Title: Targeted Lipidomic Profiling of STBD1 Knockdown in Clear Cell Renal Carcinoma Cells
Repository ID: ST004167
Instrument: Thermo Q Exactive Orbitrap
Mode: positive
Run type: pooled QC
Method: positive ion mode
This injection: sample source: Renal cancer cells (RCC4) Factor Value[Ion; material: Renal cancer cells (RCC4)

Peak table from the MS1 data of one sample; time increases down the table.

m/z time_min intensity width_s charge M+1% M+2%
338.341 0.74 3.3e5 8 - - -
239.225 0.74 3.3e5 5 - - -
1449.643 0.77 1.7e5 7 - - -
219.134 0.77 1.4e5 6 - - -
352.232 0.79 8.6e5 4 - - -
344.228 0.79 8.4e5 7 - - -
327.201 0.79 8.4e5 6 - - -
214.006 0.79 7.5e5 4 - - -
304.173 0.79 6.4e5 6 - - -
476.307 0.79 6.4e5 6 - - -
239.149 0.79 5.2e5 7 - - -
220.118 0.79 3.8e5 7 - - -
300.202 0.79 3.4e5 4 - - -
357.088 0.79 3.3e5 6 - - -
205.097 0.79 2.0e5 7 - - -
201.110 0.82 4.1e5 7 - - -
453.210 0.82 1.6e5 6 - - -
330.073 0.82 1.3e5 7 - - -
242.925 0.84 7.1e5 6 - - -
275.125 0.87 3.5e5 5 - - -
367.152 0.87 2.0e5 9 - - -
636.207 1.13 5.7e5 7 1 45 -
200.237 1.13 5.6e5 6 - - -
486.212 1.15 2.7e5 9 - - -
498.321 1.15 2.1e5 6 - - -
495.214 1.15 2.1e5 6 - - -
254.248 1.18 8.2e5 6 - - -
433.178 1.18 2.7e5 7 - - -
457.258 1.18 1.8e5 7 - - -
332.279 1.20 2.8e5 10 - - -
414.262 1.20 6.7e4 6 - - -
571.324 1.20 6.3e4 14 - - -
288.253 1.23 7.0e5 8 1 14 -
354.261 1.23 3.7e5 9 - - -
500.277 1.23 2.8e5 8 - - -
456.366 1.23 2.6e5 8 - - -
370.236 1.23 2.4e5 8 - - -
849.178 1.23 2.3e5 9 - - -
388.248 1.23 2.1e5 9 - - -
365.136 1.23 1.9e5 8 - - -
310.235 1.23 1.3e5 6 - - -
233.153 1.23 9.1e4 15 - - -
422.303 1.23 8.7e4 19 - - -
543.331 1.23 5.9e4 9 - - -
541.314 1.23 5.5e4 12 - - -
290.284 1.25 3.9e5 6 1 19 -
266.170 1.25 3.3e5 6 - - -
384.287 1.25 3.0e5 8 1 27 -
346.353 1.25 2.4e5 6 - - -
428.313 1.25 2.4e5 6 - - -
528.272 1.25 1.8e5 8 - - -
478.410 1.25 1.6e5 6 - - -
507.141 1.25 1.5e5 6 - - -
270.242 1.25 8.5e4 14 - - -
496.421 1.25 5.6e4 9 - - -
298.246 1.25 5.1e4 17 - - -
655.315 1.28 3.7e5 9 1 30 -
664.462 1.28 2.1e5 8 - - -
611.589 1.28 1.9e5 6 - - -
284.294 1.28 1.8e5 9 - - -
583.324 1.28 1.4e5 11 - - -
528.332 1.28 9.8e4 15 - - -
442.314 1.28 8.2e4 11 - - -
223.169 1.28 7.4e4 11 - - -
341.232 1.28 6.8e4 14 - - -
577.383 1.28 6.1e4 9 - - -
280.263 1.28 5.6e4 11 - - -
302.287 1.31 8.2e5 8 - - -
324.287 1.31 5.0e5 8 1 17 -
302.320 1.31 4.2e5 9 1 33 -
286.237 1.31 3.3e5 9 - - -
576.410 1.31 3.2e5 8 1 27 -
256.299 1.31 3.0e5 8 - - -
302.328 1.31 3.0e5 6 - - -
620.437 1.31 2.3e5 8 - - -
272.294 1.31 1.8e5 12 - - -
616.463 1.31 1.5e5 8 - - -
318.240 1.31 1.2e5 9 - - -
340.227 1.31 1.1e5 12 - - -
376.306 1.31 1.1e5 14 - - -
420.332 1.31 8.6e4 16 - - -
383.204 1.31 8.0e4 6 - - -
469.313 1.31 7.6e4 12 - - -
270.279 1.31 6.1e4 11 - - -
314.341 1.33 6.4e5 9 1 23 -
404.337 1.33 4.9e5 9 1 28 -
532.384 1.33 4.2e5 8 - - -
528.410 1.33 1.7e5 6 1 28 -
672.483 1.33 1.5e5 6 - - -
372.311 1.33 1.5e5 8 - - -
468.309 1.33 1.4e5 11 - - -
572.437 1.33 1.3e5 6 - - -
358.368 1.33 1.2e5 9 - - -
237.185 1.33 8.1e4 19 - - -
693.397 1.33 6.3e4 24 - - -
510.322 1.33 6.1e4 14 - - -
345.317 1.33 6.0e4 6 - - -
699.184 1.36 6.6e5 11 1 45 -
488.358 1.36 4.0e5 8 1 27 -
526.293 1.36 3.5e5 8 1 26 -
328.321 1.36 2.2e5 11 - - -
357.275 1.36 1.2e5 5 - - -
355.284 1.36 9.7e4 25 - - -
443.312 1.36 5.3e4 12 - - -
263.164 1.36 4.8e4 43 - - -
461.256 1.36 3.8e4 8 - - -
242.284 1.38 6.6e5 8 1 17 -
678.255 1.38 5.4e5 9 1 47 11
444.332 1.38 3.5e5 8 - - -
683.210 1.38 3.2e5 13 1 40 10
494.324 1.38 2.4e5 11 - - -
427.068 1.38 2.1e5 8 1 32 33
484.385 1.38 1.3e5 8 - - -
810.557 1.38 1.1e5 10 - - -
360.311 1.38 1.1e5 9 - - -
440.358 1.38 9.7e4 8 - - -
553.314 1.38 7.1e4 24 - - -
223.063 1.38 6.9e4 8 - - -
634.376 1.38 5.7e4 10 - - -
493.362 1.38 4.7e4 10 - - -
321.166 1.38 4.1e4 6 - - -
509.335 1.38 4.1e4 6 - - -
228.268 1.41 3.9e5 8 - - -
554.288 1.41 2.1e5 8 1 32 -
400.306 1.41 2.0e5 8 1 31 -
544.340 1.41 1.5e5 10 1 29 -
762.557 1.41 1.3e5 8 - - -
585.225 1.41 9.1e4 13 1 47 -
854.584 1.41 8.9e4 10 - - -
398.327 1.41 8.5e4 10 - - -
328.357 1.41 7.8e4 8 - - -
297.082 1.41 7.7e4 8 - - -
572.335 1.41 4.2e4 8 - - -
371.101 1.41 4.2e4 8 - - -
370.332 1.41 4.0e4 13 - - -
411.251 1.41 3.8e4 13 - - -
502.293 1.43 3.7e5 10 1 27 -
564.296 1.43 2.3e5 10 1 38 -
520.340 1.43 1.9e5 10 1 26 -
547.269 1.43 1.8e5 8 1 42 -
718.531 1.43 1.8e5 8 1 32 -
766.531 1.43 1.5e5 8 1 33 -
356.279 1.43 1.3e5 8 - - -
411.094 1.43 1.2e5 8 - - -
383.279 1.43 9.1e4 6 - - -
360.347 1.43 8.4e4 11 - - -
392.313 1.43 7.3e4 16 - - -
501.499 1.43 5.9e4 6 - - -
227.128 1.43 5.4e4 8 - - -
396.332 1.43 4.7e4 6 - - -
524.299 1.43 4.4e4 13 - - -
648.390 1.43 4.3e4 8 - - -
358.331 1.43 3.9e4 8 - - -
524.275 1.43 3.8e4 8 - - -
606.344 1.43 3.7e4 8 - - -
316.321 1.46 2.9e5 10 1 23 -
674.505 1.46 2.0e5 8 1 40 -
891.227 1.46 1.6e5 13 1 50 -
870.297 1.46 1.5e5 14 1 43 19
722.505 1.46 1.4e5 10 1 58 -
875.253 1.46 1.1e5 13 1 52 -
442.389 1.46 1.1e5 10 1 25 -
339.289 1.46 9.5e4 16 1 24 -
394.329 1.46 8.0e4 13 - - -
426.313 1.46 5.3e4 7 - - -
335.279 1.46 4.5e4 6 - - -
398.363 1.49 5.3e5 10 1 24 -
390.337 1.49 3.5e5 7 1 23 -
530.288 1.49 3.3e5 8 1 27 -
339.208 1.49 2.6e5 7 1 21 -
630.479 1.49 2.2e5 10 1 43 -
678.479 1.49 1.8e5 10 1 41 13
528.309 1.49 1.5e5 8 1 25 -
440.329 1.49 1.1e5 8 - - -
570.356 1.49 1.0e5 10 - - -
425.215 1.49 9.9e4 8 - - -
302.269 1.49 7.9e4 8 - - -
324.251 1.49 7.8e4 6 - - -
395.277 1.49 6.5e4 14 - - -
478.293 1.49 5.9e4 10 - - -
441.189 1.49 5.8e4 8 - - -
492.364 1.49 5.6e4 14 2 67 -
1083.269 1.49 4.6e4 11 1 58 -
529.383 1.49 4.5e4 10 2 56 -
383.071 1.49 4.0e4 6 - - -
284.295 1.52 6.6e5 8 1 19 -
586.453 1.52 3.0e5 10 1 28 -
482.325 1.52 2.2e5 10 1 26 -
634.453 1.52 1.9e5 10 1 38 12
420.345 1.52 9.2e4 8 - - -
470.351 1.52 7.4e4 13 2 59 -
298.274 1.52 6.7e4 18 - - -
507.369 1.52 5.7e4 10 2 34 -
542.427 1.55 3.5e5 8 1 27 -
590.427 1.55 2.4e5 10 1 31 8
834.616 1.55 1.5e5 11 1 45 -
258.243 1.55 1.2e5 6 - - -
352.108 1.55 1.0e5 41 - - -
320.256 1.55 8.5e4 10 - - -
448.338 1.55 8.4e4 11 2 62 -
